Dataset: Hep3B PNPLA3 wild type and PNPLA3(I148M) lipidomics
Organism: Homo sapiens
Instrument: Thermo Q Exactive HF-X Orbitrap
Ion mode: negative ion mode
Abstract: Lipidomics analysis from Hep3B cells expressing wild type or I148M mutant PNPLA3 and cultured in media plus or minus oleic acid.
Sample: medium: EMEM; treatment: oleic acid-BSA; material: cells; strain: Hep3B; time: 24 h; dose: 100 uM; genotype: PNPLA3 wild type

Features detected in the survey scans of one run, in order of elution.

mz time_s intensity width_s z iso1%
1003.797 1216 2.2e5 5 1 71
977.781 1217 2.1e5 5 1 67
225.007 1217 1.0e5 11 - -
257.052 1217 4.6e4 10 - -
917.738 1218 4.1e4 5 1 66
248.984 1219 5.6e4 7 - -
429.150 1219 5.4e4 18 - -
1484.055 1219 4.2e4 14 1 129
636.638 1221 7.1e4 26 - -
387.102 1221 4.5e4 22 - -
372.902 1221 4.0e4 21 - -
250.964 1222 3.4e5 22 - -
250.109 1222 1.3e5 19 - -
247.820 1222 1.3e5 18 - -
248.993 1222 7.4e4 20 - -
371.044 1222 4.0e4 20 - -
435.894 1223 5.8e4 20 - -
1432.022 1223 5.0e4 16 1 90
249.034 1223 2.0e5 14 - -
953.782 1223 1.2e5 6 1 72
956.865 1223 1.0e5 5 1 68
248.883 1223 8.1e4 8 - -
214.471 1223 7.2e4 5 - -
1459.043 1223 7.0e4 10 1 47
357.011 1223 7.0e4 12 - -
371.901 1223 6.2e4 23 - -
280.967 1223 4.0e4 24 - -
203.940 1223 3.9e4 21 - -
522.915 1223 3.8e4 5 - -
248.980 1224 1.2e5 11 - -
656.885 1224 8.7e4 6 - -
584.533 1224 8.4e4 21 - -
218.878 1224 7.4e4 22 - -
612.564 1224 7.2e4 21 - -
430.928 1224 6.1e4 18 - -
439.888 1224 5.4e4 18 - -
368.889 1224 4.9e4 9 - -
272.019 1224 4.3e4 22 - -
328.980 1224 4.1e4 20 - -
762.603 1224 4.0e4 8 - -
446.906 1225 1.8e5 19 - -
238.931 1225 1.6e5 20 - -
402.984 1225 1.4e5 20 - -
556.501 1225 1.1e5 22 - -
374.906 1225 1.0e5 8 - -
430.069 1225 8.2e4 20 - -
248.988 1225 8.0e4 21 - -
559.440 1225 6.2e4 22 - -
386.940 1225 5.8e4 19 - -
610.562 1225 4.7e4 20 - -
396.968 1225 3.9e4 19 - -
378.918 1226 3.1e5 22 - -
248.945 1226 2.7e5 22 - -
514.893 1226 1.1e5 9 - -
240.928 1226 4.2e4 11 - -
285.031 1226 4.1e4 15 - -
506.982 1226 3.9e4 22 - -
748.620 1226 3.8e4 22 - -
733.744 1227 4.3e4 13 - -
915.766 1228 1.2e5 5 1 63
608.607 1228 6.7e4 91 - -
1003.799 1228 6.5e4 4 1 74
889.750 1229 7.6e4 4 - -
328.903 1229 4.1e4 23 - -
979.797 1230 2.2e5 4 1 45
214.475 1230 7.6e4 21 - -
317.951 1230 7.1e4 25 - -
498.153 1230 4.7e4 24 - -
969.766 1230 3.7e4 4 - -
977.780 1231 6.3e4 5 - -
248.713 1231 4.6e4 11 - -
204.970 1231 1.6e5 22 - -
367.907 1231 1.1e5 24 - -
639.593 1231 1.1e5 21 - -
541.483 1231 8.0e4 18 - -
298.957 1231 5.6e4 10 - -
297.162 1231 4.1e4 9 - -
247.812 1231 4.1e4 9 - -
202.928 1232 2.6e5 22 - -
583.530 1232 2.1e5 21 - -
286.027 1232 2.0e5 22 - -
334.997 1232 1.8e5 21 - -
348.954 1232 1.1e5 22 - -
234.929 1232 7.7e4 21 - -
702.587 1232 6.5e4 22 - -
367.961 1232 5.1e4 13 - -
471.404 1232 4.9e4 22 - -
464.955 1232 4.8e4 17 - -
582.880 1232 4.6e4 10 - -
265.938 1232 4.5e4 22 - -
453.926 1232 4.4e4 18 - -
581.137 1232 4.4e4 10 - -
510.881 1232 3.7e4 14 - -
528.470 1233 1.4e5 21 1 27
436.949 1233 8.3e4 8 - -
667.623 1233 6.7e4 21 1 59
695.654 1233 5.5e4 21 - -
472.917 1233 5.2e4 8 - -
273.980 1233 4.7e4 9 - -
736.585 1233 4.6e4 8 - -
723.685 1233 4.2e4 21 - -
714.623 1233 3.7e4 6 - -
514.454 1233 3.7e4 11 - -
1005.813 1234 1.9e5 6 1 63
220.877 1234 1.2e5 26 - -
216.879 1234 1.1e5 22 - -
204.940 1234 8.0e4 22 - -
457.388 1234 5.8e4 22 1 43
206.942 1234 5.7e4 16 - -
396.891 1234 4.6e4 14 - -
394.892 1234 4.0e4 19 - -
520.887 1234 3.6e4 6 - -
332.922 1235 1.4e5 21 - -
611.562 1235 1.4e5 21 - -
701.584 1235 1.2e5 22 - -
731.622 1235 1.0e5 21 - -
956.865 1235 5.4e4 5 - -
308.916 1235 4.9e4 19 - -
297.243 1235 3.9e4 42 - -
555.498 1236 2.7e5 21 - -
499.435 1236 2.3e5 22 1 42
249.029 1236 1.9e5 11 - -
400.909 1236 1.6e5 19 - -
274.976 1236 1.5e5 10 - -
735.581 1236 1.1e5 8 - -
513.451 1236 9.6e4 21 - -
609.558 1236 8.9e4 20 - -
359.071 1236 8.4e4 22 - -
588.898 1236 8.3e4 8 - -
569.514 1236 6.2e4 9 - -
296.893 1236 6.1e4 11 - -
230.931 1236 6.0e4 21 - -
713.620 1236 6.0e4 22 - -
333.938 1236 5.8e4 17 - -
710.650 1236 5.8e4 10 - -
737.580 1236 5.6e4 9 - -
640.595 1236 5.5e4 22 - -
407.169 1236 5.5e4 22 - -
300.902 1236 4.3e4 19 - -
402.885 1236 4.3e4 14 - -
727.599 1236 3.8e4 21 - -
504.936 1237 2.1e5 8 - -
536.884 1237 1.6e5 10 - -
306.919 1237 1.5e5 19 - -
621.619 1237 1.4e5 84 - -
656.885 1237 1.3e5 9 - -
470.972 1237 1.0e5 10 - -
813.598 1237 9.8e4 10 1 56
468.896 1237 9.0e4 19 - -
743.595 1237 8.6e4 11 - -
581.527 1237 6.7e4 22 1 48
202.939 1237 6.4e4 21 - -
442.894 1237 6.3e4 8 - -
538.959 1237 6.0e4 9 - -
266.932 1237 5.9e4 22 - -
762.603 1237 4.9e4 6 - -
727.648 1237 4.9e4 10 - -
597.545 1237 4.9e4 5 - -
410.951 1237 4.6e4 7 - -
482.336 1237 4.2e4 22 - -
958.881 1238 2.4e5 4 1 75
248.893 1238 9.0e4 9 - -
224.880 1238 7.0e4 23 - -
932.864 1238 4.6e4 7 - -
979.797 1239 1.4e5 7 - -
210.998 1239 4.2e4 23 - -
299.026 1240 4.5e4 14 - -
1031.828 1240 4.0e4 4 1 68
953.781 1241 3.5e5 5 1 64
919.753 1241 7.9e4 6 1 55
1814.563 1241 5.8e4 4 1 131
242.176 1241 5.4e4 63 - -
218.996 1241 3.7e4 9 - -
215.004 1242 7.1e4 11 - -
1789.550 1243 4.2e4 4 1 68
336.942 1244 1.1e5 14 - -
225.007 1245 1.1e5 11 - -
217.000 1246 5.0e4 8 - -
257.052 1246 3.9e4 12 - -
266.932 1248 6.4e4 14 - -
248.975 1249 2.0e5 14 - -
249.035 1250 1.8e5 5 - -
204.970 1250 1.6e5 16 - -
248.980 1250 1.0e5 14 - -
248.936 1250 8.2e4 4 - -
981.812 1250 4.1e4 12 - -
317.965 1250 4.1e4 11 - -
958.880 1250 3.6e4 4 - -
248.888 1251 2.2e5 8 - -
248.988 1251 8.3e4 7 - -
214.474 1251 8.2e4 16 - -
439.888 1251 4.4e4 19 - -
280.966 1251 4.1e4 15 - -
514.454 1251 4.0e4 17 - -
328.903 1251 3.9e4 9 - -
273.034 1251 3.8e4 11 - -
332.922 1251 1.4e5 15 - -
348.954 1251 9.7e4 20 - -
248.941 1251 9.1e4 15 - -
248.927 1251 6.1e4 14 - -
367.961 1251 5.9e4 16 - -
248.713 1251 4.6e4 12 - -
396.968 1251 4.3e4 19 - -
368.889 1251 4.2e4 17 - -
248.984 1252 7.4e4 7 - -
297.059 1252 3.9e4 21 - -
298.957 1252 3.7e4 19 - -
435.894 1253 6.5e4 19 - -
597.546 1253 4.3e4 19 - -
206.942 1253 4.2e4 20 - -
553.502 1253 4.0e4 11 - -
688.957 1253 3.8e4 7 - -
1007.830 1254 1.1e5 6 1 58
345.055 1254 4.3e4 9 - -
453.926 1254 3.7e4 19 - -
378.918 1255 3.2e5 20 1 9
317.951 1255 7.2e4 15 - -
943.798 1255 6.5e4 5 - -
304.914 1255 4.6e4 16 - -
230.931 1256 6.9e4 19 - -
664.670 1256 5.6e4 62 - -
394.892 1256 4.0e4 16 - -
297.162 1256 3.9e4 19 - -
639.593 1257 1.1e5 20 - -
513.452 1257 9.4e4 21 - -
308.916 1257 5.9e4 16 - -
727.600 1257 4.7e4 20 - -
917.781 1257 4.2e4 4 - -
460.118 1257 4.0e4 15 - -
328.980 1257 3.7e4 20 - -
248.945 1258 2.5e5 21 - -
402.985 1258 1.6e5 19 - -
464.955 1258 4.4e4 18 - -
373.049 1258 3.9e4 22 - -
300.902 1258 3.7e4 18 - -
529.472 1258 3.6e4 13 - -
286.027 1259 1.8e5 20 - -
446.906 1259 1.7e5 19 - -
400.909 1259 1.6e5 19 - -
238.932 1259 1.5e5 19 - -
514.893 1259 1.2e5 19 - -
248.993 1259 7.0e4 17 - -
695.655 1259 6.8e4 11 - -
401.925 1259 5.1e4 16 - -
430.928 1259 5.0e4 19 - -
265.951 1259 4.5e4 10 - -
387.102 1259 4.4e4 20 - -
280.898 1259 4.1e4 15 - -
306.919 1259 1.8e5 19 - -
536.884 1259 1.7e5 18 - -
249.029 1259 1.3e5 7 - -
468.897 1259 1.1e5 18 - -
436.949 1259 1.1e5 18 - -
584.533 1259 9.6e4 20 - -
430.069 1259 8.7e4 20 - -
333.938 1259 7.1e4 19 - -
352.988 1259 5.7e4 14 - -
376.904 1259 4.8e4 13 - -
723.685 1259 4.5e4 10 1 55
240.928 1259 4.3e4 15 - -
269.212 1259 4.1e4 101 - -
486.423 1259 3.9e4 21 - -
554.934 1259 3.7e4 7 - -
374.907 1260 1.2e5 16 - -
248.884 1260 1.2e5 12 - -
538.959 1260 1.0e5 18 - -
227.982 1260 5.9e4 20 - -
606.947 1260 5.4e4 14 - -
556.881 1260 5.1e4 12 - -
504.936 1261 3.2e5 11 1 12
274.977 1261 2.4e5 18 - -
656.885 1261 2.1e5 8 - -
611.562 1261 1.6e5 20 1 53
296.893 1261 8.7e4 17 - -
204.940 1261 8.6e4 19 - -
510.881 1261 7.8e4 12 - -
457.388 1261 7.0e4 21 - -
273.980 1261 6.8e4 16 - -
407.169 1261 5.5e4 20 - -
624.868 1261 4.5e4 7 - -
488.893 1261 4.2e4 12 - -
503.936 1261 4.1e4 5 - -
672.860 1261 3.9e4 7 - -
203.941 1261 3.9e4 20 - -
454.927 1261 3.8e4 14 - -
532.942 1261 3.8e4 17 - -
701.584 1262 1.5e5 19 - -
556.502 1262 1.2e5 21 - -
649.650 1262 1.2e5 45 1 51
667.624 1262 7.3e4 19 1 59
582.880 1262 6.9e4 10 - -
859.588 1262 6.8e4 5 - -
724.873 1262 4.5e4 4 - -
719.586 1262 4.3e4 9 1 67
646.857 1262 4.0e4 5 - -
583.530 1263 2.5e5 20 - -
813.598 1263 2.3e5 7 1 45
735.582 1263 1.6e5 10 1 42
797.602 1263 1.1e5 7 1 58
793.629 1263 7.6e4 6 1 55
578.869 1263 6.4e4 5 - -
604.872 1263 5.2e4 8 - -
410.951 1263 5.2e4 9 - -
715.613 1263 4.9e4 12 - -
674.934 1263 4.8e4 6 - -
958.879 1263 4.4e4 14 1 77
469.913 1263 3.9e4 7 - -
625.577 1263 3.7e4 9 - -
588.898 1264 1.8e5 8 - -
442.894 1264 1.0e5 16 - -
609.558 1264 1.0e5 17 - -
713.620 1264 7.3e4 19 - -
762.602 1264 7.1e4 16 1 58
572.924 1264 5.4e4 7 - -
364.879 1264 4.1e4 12 - -
444.891 1264 3.8e4 14 - -
709.646 1265 1.4e5 19 - -
470.972 1265 1.3e5 17 - -
541.483 1265 8.7e4 20 - -
569.514 1265 6.6e4 12 - -
241.996 1265 3.6e4 8 - -
248.891 1266 2.0e5 4 - -
250.109 1266 1.2e5 21 - -
247.820 1266 1.1e5 14 - -
248.980 1266 8.5e4 8 - -
640.595 1266 6.7e4 19 - -
272.019 1266 4.0e4 21 - -
581.138 1266 3.8e4 21 - -
210.999 1266 3.6e4 7 - -
359.071 1266 8.0e4 6 - -
947.784 1267 7.6e4 5 1 68
932.862 1267 3.7e4 5 - -
404.929 1268 1.0e5 11 - -
211.097 1268 6.0e4 71 - -
285.909 1268 4.0e4 12 - -
225.007 1269 1.1e5 8 - -
336.941 1269 8.6e4 13 1 17
215.005 1269 6.9e4 8 - -
257.052 1269 4.8e4 7 - -
299.026 1269 3.9e4 9 - -
960.896 1270 9.4e4 5 1 57
983.829 1270 6.9e4 8 1 90
921.769 1271 4.1e4 5 1 53
217.000 1271 3.8e4 6 - -
225.897 1272 3.7e4 19 - -
251.092 1272 3.7e4 37 - -
905.781 1273 2.4e5 5 1 64
429.150 1274 6.9e4 11 - -
248.885 1275 1.7e5 13 - -
250.109 1275 1.2e5 8 - -
247.819 1275 1.1e5 4 - -
265.938 1275 3.8e4 33 - -
334.997 1275 2.0e5 12 - -
214.472 1275 6.3e4 11 - -
357.011 1275 4.8e4 22 - -
396.968 1275 4.0e4 9 - -
291.033 1275 3.7e4 8 - -
249.032 1276 2.0e5 15 - -
332.922 1276 1.2e5 13 - -
248.892 1276 1.2e5 11 - -
407.169 1276 5.5e4 6 - -
265.951 1276 5.0e4 5 - -
446.906 1277 1.6e5 11 - -
514.893 1277 1.1e5 12 - -
368.889 1277 4.8e4 8 - -
401.925 1278 6.7e4 12 - -
376.904 1278 5.7e4 10 - -
464.955 1278 4.7e4 8 - -
650.868 1278 4.4e4 14 - -
472.917 1278 4.2e4 8 - -
436.877 1278 3.8e4 8 - -
503.882 1278 3.7e4 10 - -
249.036 1279 8.8e4 9 - -
510.881 1279 8.6e4 16 - -
308.916 1279 6.3e4 13 - -
582.880 1279 6.2e4 17 - -
556.881 1279 5.1e4 6 - -
392.956 1279 4.4e4 13 - -
453.926 1279 4.1e4 10 - -
488.893 1279 4.0e4 11 - -
442.894 1280 1.2e5 13 - -
604.872 1280 5.7e4 17 - -
469.913 1280 5.4e4 15 - -
295.952 1280 3.7e4 28 - -
369.965 1280 3.6e4 14 - -
538.960 1281 1.1e5 30 - -
724.873 1281 6.8e4 13 - -
572.924 1281 6.1e4 17 - -
444.891 1281 4.6e4 16 - -
720.590 1281 4.6e4 13 - -
588.897 1282 1.8e5 16 - -
672.859 1282 6.1e4 9 - -
294.950 1283 3.1e5 28 - -
578.869 1283 7.4e4 15 - -
473.283 1283 5.4e4 30 - -
714.844 1283 3.7e4 10 - -
499.436 1283 2.5e5 31 1 40
656.885 1283 2.0e5 15 - -
737.581 1283 7.9e4 15 - -
471.404 1283 5.1e4 30 - -
